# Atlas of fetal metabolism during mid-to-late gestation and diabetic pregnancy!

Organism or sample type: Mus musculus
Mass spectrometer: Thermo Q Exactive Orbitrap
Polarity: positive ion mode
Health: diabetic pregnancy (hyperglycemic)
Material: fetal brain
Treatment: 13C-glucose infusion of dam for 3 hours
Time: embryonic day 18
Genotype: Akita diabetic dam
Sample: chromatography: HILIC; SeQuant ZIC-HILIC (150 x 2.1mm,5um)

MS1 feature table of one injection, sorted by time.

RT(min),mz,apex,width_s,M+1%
8.20,342.201,3.3e4,35,-
8.20,114.055,2.8e4,26,-
8.20,101.071,2.3e4,215,-
8.25,245.060,1.8e5,16,-
8.25,378.068,1.4e5,13,-
8.25,302.062,1.2e5,19,-
8.25,511.094,1.1e5,16,-
8.25,306.057,7.2e4,13,-
8.25,330.071,6.4e4,16,-
8.25,176.039,5.3e4,13,-
8.25,402.153,5.0e4,19,-
8.25,187.018,4.6e4,19,-
8.25,284.052,4.6e4,13,-
8.25,270.099,4.5e4,19,-
8.25,381.077,4.3e4,13,-
8.31,195.002,1.4e5,13,-
8.31,190.047,1.2e5,16,-
8.31,360.148,1.2e5,29,-
8.31,356.085,1.0e5,22,31
8.31,560.077,6.3e4,13,-
8.31,365.104,5.5e4,16,-
8.31,112.050,4.4e4,19,-
8.31,359.095,4.1e4,16,-
8.31,308.064,4.0e4,16,-
8.31,164.055,4.0e4,22,-
8.31,304.099,3.9e4,13,-
8.31,283.281,3.5e4,129,-
8.31,207.097,3.3e4,19,-
8.31,345.139,3.0e4,19,-
8.31,210.060,2.4e4,19,-
8.31,165.113,2.3e4,94,-
8.31,249.062,2.2e4,13,-
8.31,263.086,2.1e4,13,-
8.31,166.064,1.7e4,38,-
8.31,70.065,1.5e4,19,-
8.36,276.118,1.8e5,22,27
8.36,310.112,1.4e5,19,21
8.36,431.071,1.0e5,19,-
8.36,193.057,3.8e4,13,-
8.36,151.089,3.1e4,38,-
